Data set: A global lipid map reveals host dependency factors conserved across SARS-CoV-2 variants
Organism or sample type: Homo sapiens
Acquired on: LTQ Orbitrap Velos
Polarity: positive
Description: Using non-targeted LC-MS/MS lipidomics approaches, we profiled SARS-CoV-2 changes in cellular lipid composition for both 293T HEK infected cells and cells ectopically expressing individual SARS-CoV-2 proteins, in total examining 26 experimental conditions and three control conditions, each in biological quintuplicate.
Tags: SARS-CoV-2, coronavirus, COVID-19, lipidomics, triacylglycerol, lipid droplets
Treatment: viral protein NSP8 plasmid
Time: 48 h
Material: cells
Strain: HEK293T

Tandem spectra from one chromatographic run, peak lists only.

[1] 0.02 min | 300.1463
**very strong, >60%** 283.247 / 268.316
**strong, 25-60%** 282.226 / 264.104
**medium, 5-25%** 281.162 / 272.202 / 269.132 / 265.266 / 244.157 / 240.119 / 211.099 / 194.127 / 175.089 / 111.134
**weak, <5%** 230.017

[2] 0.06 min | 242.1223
**very strong, >60%** 242.122
**weak, <5%** 184.007 / 157.003

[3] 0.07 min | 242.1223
**very strong, >60%** 225.230
**strong, 25-60%** 224.187
**medium, 5-25%** 206.196 / 197.168 / 182.233 / 163.201 / 142.184

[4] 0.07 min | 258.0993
**very strong, >60%** 258.097
**weak, <5%** 228.856 / 143.036 / 92.053

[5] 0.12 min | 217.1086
**very strong, >60%** 199.165 / 173.121 / 155.100
**strong, 25-60%** 111.140
**medium, 5-25%** 200.098 / 158.095 / 157.078 / 143.162 / 129.037

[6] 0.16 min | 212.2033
**very strong, >60%** 152.070 / 135.990
**strong, 25-60%** 178.232 / 123.131
**medium, 5-25%** 179.221 / 170.070 / 138.085 / 99.021

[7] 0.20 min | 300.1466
**very strong, >60%** 283.299
**strong, 25-60%** 282.321
**medium, 5-25%** 253.166 / 239.950 / 226.257 / 225.251 / 111.041 / 96.128 / 69.082

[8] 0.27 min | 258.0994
**very strong, >60%** 258.100
**weak, <5%** 144.062 / 131.010 / 126.932 / 99.857

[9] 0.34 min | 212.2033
**very strong, >60%** 86.111
**strong, 25-60%** 195.099 / 194.059 / 184.190 / 178.178
**medium, 5-25%** 180.137 / 177.032 / 170.221 / 150.184 / 84.070

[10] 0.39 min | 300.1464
**very strong, >60%** 283.217 / 282.302
**medium, 5-25%** 269.301 / 258.193 / 240.180 / 197.013
**weak, <5%** 226.051 / 221.155 / 109.071

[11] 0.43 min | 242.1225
**very strong, >60%** 225.193
**strong, 25-60%** 224.237
**medium, 5-25%** 207.100 / 182.211 / 161.083 / 160.077 / 156.938 / 60.039
**weak, <5%** 158.158

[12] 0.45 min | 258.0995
**very strong, >60%** 258.097
**weak, <5%** 174.913 / 92.094

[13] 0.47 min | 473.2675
**very strong, >60%** 455.542 / 415.197
**strong, 25-60%** 456.380 / 428.977 / 412.918 / 387.905 / 385.104 / 341.199 / 264.121 / 121.147
**medium, 5-25%** 445.218 / 442.302 / 373.080 / 356.720 / 353.256 / 343.183 / 325.187 / 321.001 / 303.010 / 237.175 / 211.254 / 181.200 / 145.101

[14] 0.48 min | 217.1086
**very strong, >60%** 199.185 / 173.196 / 155.162
**strong, 25-60%** 129.122
**medium, 5-25%** 200.251 / 175.167 / 156.197 / 111.098 / 85.117
**weak, <5%** 101.118

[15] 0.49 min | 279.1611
**very strong, >60%** 205.078
**strong, 25-60%** 261.126
**medium, 5-25%** 221.080 / 217.269 / 203.130 / 191.159 / 189.099 / 187.199 / 164.208 / 163.042 / 149.089 / 141.187 / 135.138 / 133.154 / 128.952

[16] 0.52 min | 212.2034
**very strong, >60%** 152.195 / 85.958
**strong, 25-60%** 194.162 / 151.191
**medium, 5-25%** 179.823 / 176.155 / 141.095 / 125.093 / 95.088
**weak, <5%** 179.034

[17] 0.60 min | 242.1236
**very strong, >60%** 142.139
**strong, 25-60%** 109.084
**medium, 5-25%** 224.122 / 196.190 / 184.085

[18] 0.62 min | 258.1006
**very strong, >60%** 258.097
**weak, <5%** 215.199 / 179.223 / 129.123 / 116.893

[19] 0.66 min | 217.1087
**very strong, >60%** 199.196 / 173.157 / 155.176
**medium, 5-25%** 128.851 / 125.069 / 111.035

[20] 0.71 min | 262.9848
**very strong, >60%** 245.063 / 191.185
**strong, 25-60%** 235.221 / 217.225 / 135.181 / 109.135 / 107.111
**medium, 5-25%** 202.200 / 146.182 / 104.981

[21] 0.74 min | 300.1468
**very strong, >60%** 283.249
**strong, 25-60%** 282.325 / 269.231 / 265.250 / 239.202
**medium, 5-25%** 281.325 / 256.226 / 242.890 / 240.090 / 226.149 / 151.009 / 99.115 / 96.124
**weak, <5%** 198.881

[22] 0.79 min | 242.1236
**very strong, >60%** 225.178 / 224.208
**strong, 25-60%** 196.194 / 83.071
**medium, 5-25%** 183.086 / 163.155 / 123.104

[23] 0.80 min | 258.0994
**very strong, >60%** 258.097
**weak, <5%** 208.251 / 204.066 / 149.967 / 149.956

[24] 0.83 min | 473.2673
**very strong, >60%** 455.298 / 413.967
**strong, 25-60%** 436.879 / 415.183 / 399.449 / 390.288 / 387.904 / 246.115
**medium, 5-25%** 455.990 / 427.258 / 413.212 / 401.232 / 400.376 / 396.437 / 388.980 / 386.119 / 375.358 / 371.343 / 357.191 / 331.200 / 316.113 / 293.010 / 269.145
**weak, <5%** 335.353 / 165.073

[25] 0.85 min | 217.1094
**very strong, >60%** 199.175 / 173.075
**strong, 25-60%** 155.107
**medium, 5-25%** 157.949 / 130.115 / 129.012 / 123.098 / 111.086

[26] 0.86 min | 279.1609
**very strong, >60%** 205.081 / 149.010
**strong, 25-60%** 261.191
**medium, 5-25%** 260.272 / 221.075 / 218.980 / 204.064 / 202.996 / 167.014 / 155.092 / 146.050 / 137.102 / 125.099

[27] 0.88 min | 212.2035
**very strong, >60%** 195.162 / 153.107
**strong, 25-60%** 194.085 / 150.164
**medium, 5-25%** 179.213 / 178.195 / 155.146 / 124.099
**weak, <5%** 114.127

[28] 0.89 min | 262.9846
**very strong, >60%** 245.221 / 163.176
**strong, 25-60%** 132.177 / 105.007
**medium, 5-25%** 234.201 / 204.938 / 181.006 / 128.980 / 125.093
**weak, <5%** 122.098

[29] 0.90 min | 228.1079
**very strong, >60%** 228.106
**weak, <5%** 213.944 / 161.902 / 133.000 / 100.098 / 94.055

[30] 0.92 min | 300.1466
**very strong, >60%** 283.168 / 282.231
**strong, 25-60%** 240.257
**medium, 5-25%** 257.188 / 254.278 / 239.119 / 169.004 / 137.055 / 121.128 / 109.047 / 96.988 / 72.032
**weak, <5%** 170.112

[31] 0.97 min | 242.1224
**very strong, >60%** 225.194
**strong, 25-60%** 224.278
**medium, 5-25%** 207.164 / 182.172

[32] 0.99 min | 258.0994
**very strong, >60%** 258.097
**weak, <5%** 254.927 / 252.964 / 178.101 / 146.143 / 124.991 / 122.921 / 97.878

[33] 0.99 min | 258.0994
**very strong, >60%** 241.213 / 231.241 / 230.209 / 184.122
**strong, 25-60%** 238.141 / 223.206 / 197.092

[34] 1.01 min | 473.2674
**very strong, >60%** 415.333 / 399.132
**strong, 25-60%** 455.002 / 357.127 / 325.205 / 321.204 / 250.169
**medium, 5-25%** 429.173 / 420.380 / 413.074 / 398.351 / 391.339 / 390.214 / 327.160 / 311.011 / 287.210 / 285.176 / 251.095 / 243.996 / 166.994 / 135.094

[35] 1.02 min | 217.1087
**very strong, >60%** 199.177 / 173.071 / 155.063
**medium, 5-25%** 176.057 / 158.129 / 83.118

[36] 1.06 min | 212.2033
**very strong, >60%** 179.168 / 176.229 / 141.164
**medium, 5-25%** 182.060 / 178.196 / 168.023 / 142.139

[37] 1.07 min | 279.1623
**very strong, >60%** 261.172 / 205.003
**strong, 25-60%** 233.250 / 221.002
**medium, 5-25%** 262.000 / 251.006 / 243.238 / 223.249 / 219.068 / 196.911 / 177.159 / 168.197 / 167.031 / 163.191 / 149.109 / 145.092 / 133.023
**weak, <5%** 217.242

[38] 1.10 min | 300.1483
**very strong, >60%** 283.241
**strong, 25-60%** 282.242 / 271.163 / 226.085 / 225.208
**medium, 5-25%** 241.011 / 240.101 / 213.205 / 133.105
**weak, <5%** 177.198

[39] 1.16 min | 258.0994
**very strong, >60%** 258.098
**weak, <5%** 210.838 / 145.956 / 137.000

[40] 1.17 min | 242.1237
**very strong, >60%** 225.114 / 214.250
**strong, 25-60%** 224.237 / 206.258 / 156.997 / 142.092
**medium, 5-25%** 196.237 / 184.195 / 150.004 / 137.058 / 123.128 / 102.108 / 84.112 / 57.934

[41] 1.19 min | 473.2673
**very strong, >60%** 456.539 / 415.147
**strong, 25-60%** 455.361 / 417.248 / 405.163 / 399.228 / 391.231 / 339.186 / 330.148 / 311.293 / 208.992 / 197.250
**medium, 5-25%** 429.286 / 412.882 / 402.852 / 396.311 / 331.138 / 247.108 / 239.255 / 237.162 / 184.993 / 140.106 / 122.035 / 110.034
**weak, <5%** 355.217 / 251.118

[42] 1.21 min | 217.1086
**very strong, >60%** 173.153 / 155.205
**medium, 5-25%** 161.167 / 157.011 / 143.103

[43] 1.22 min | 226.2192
**very strong, >60%** 208.254
**strong, 25-60%** 192.227 / 180.234 / 137.182 / 72.098
**medium, 5-25%** 155.191

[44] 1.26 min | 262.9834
**very strong, >60%** 245.212
**strong, 25-60%** 221.104 / 105.015
**medium, 5-25%** 247.242 / 219.165 / 177.223 / 161.189 / 135.120 / 81.026
**weak, <5%** 206.092 / 179.159

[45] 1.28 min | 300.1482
**very strong, >60%** 283.336 / 268.315
**strong, 25-60%** 281.119
**medium, 5-25%** 240.242 / 228.281 / 214.911 / 212.230 / 171.042 / 95.113
**weak, <5%** 272.143

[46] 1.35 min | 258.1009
**very strong, >60%** 258.097
**weak, <5%** 253.817 / 211.092 / 196.862 / 194.824 / 112.972

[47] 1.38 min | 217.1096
**very strong, >60%** 199.175 / 155.144
**strong, 25-60%** 176.153 / 173.167
**medium, 5-25%** 135.116 / 129.143 / 110.914
**weak, <5%** 198.086

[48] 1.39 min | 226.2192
**very strong, >60%** 167.201
**strong, 25-60%** 209.113 / 208.188 / 194.181 / 193.250 / 150.129 / 136.099 / 86.090 / 72.053
**medium, 5-25%** 166.151 / 155.117 / 154.188 / 141.076 / 138.160 / 137.168 / 98.120 / 89.122
**weak, <5%** 128.135

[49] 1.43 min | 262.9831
**very strong, >60%** 105.045
**strong, 25-60%** 173.170 / 132.081 / 109.014
**medium, 5-25%** 234.089 / 221.270 / 207.175 / 203.081 / 180.975 / 149.135 / 138.048 / 57.026
**weak, <5%** 162.981

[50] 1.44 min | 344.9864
**very strong, >60%** 263.044
**strong, 25-60%** 328.290 / 327.238 / 287.053
**medium, 5-25%** 309.267 / 272.144 / 271.322 / 269.299 / 261.285 / 252.838 / 212.048 / 198.970 / 197.011 / 102.126

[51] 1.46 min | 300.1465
**very strong, >60%** 283.176 / 268.281
**strong, 25-60%** 282.332
**medium, 5-25%** 272.193 / 269.338 / 254.213 / 242.277 / 240.188 / 217.091 / 215.179 / 212.900 / 212.255 / 127.060
**weak, <5%** 227.181
